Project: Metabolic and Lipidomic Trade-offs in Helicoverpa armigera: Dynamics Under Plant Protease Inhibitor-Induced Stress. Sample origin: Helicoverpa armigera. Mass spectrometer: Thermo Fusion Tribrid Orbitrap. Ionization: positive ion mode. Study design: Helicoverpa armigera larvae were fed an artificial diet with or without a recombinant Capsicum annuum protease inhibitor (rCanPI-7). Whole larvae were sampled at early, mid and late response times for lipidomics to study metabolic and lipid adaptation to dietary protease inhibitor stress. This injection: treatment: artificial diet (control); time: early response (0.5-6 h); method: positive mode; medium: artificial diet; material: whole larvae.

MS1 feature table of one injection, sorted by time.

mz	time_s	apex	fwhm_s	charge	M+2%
445.2882	581	1.0e5	25	-	-
561.4501	581	8.0e4	36	-	-
762.5070	583	8.3e5	11	1	12
512.4752	583	7.6e5	11	-	-
602.4082	583	3.3e5	20	-	-
555.3541	583	9.4e4	25	-	-
815.5607	583	9.1e4	17	-	-
613.4441	585	3.4e5	13	1	-
966.7087	585	1.4e5	17	1	-
826.5361	587	9.8e5	9	1	-
716.5230	587	7.3e5	24	1	12
608.4886	587	5.1e5	9	1	-
573.4490	587	4.3e5	21	-	-
619.5047	587	3.9e5	15	1	-
758.5689	587	3.8e5	69	1	-
619.4911	587	3.2e5	13	-	-
603.4597	587	3.0e5	23	1	-
651.5181	587	2.3e5	7	-	-
824.5772	587	2.3e5	13	-	-
571.4331	587	2.0e5	13	-	-
673.4813	587	1.4e5	7	-	-
449.3606	587	1.2e5	7	-	-
841.5804	587	1.1e5	17	1	-
839.6441	587	9.4e4	25	-	-
677.5332	588	8.2e5	6	1	-
453.3338	588	7.1e5	13	1	-
784.5862	588	4.9e5	40	1	-
427.3781	588	4.8e5	11	-	-
850.4576	588	3.2e5	11	-	-
566.4778	588	3.0e5	45	1	-
635.5244	588	3.0e5	19	1	-
620.5250	588	2.7e5	13	-	-
613.4226	588	2.5e5	15	-	-
844.5073	588	1.8e5	11	-	-
619.4329	588	1.5e5	18	-	-
469.3287	590	6.0e5	13	1	-
672.5775	590	4.3e5	11	1	-
699.5441	590	4.2e5	19	1	-
772.5495	590	3.1e5	13	-	-
293.2109	590	2.2e5	117	-	-
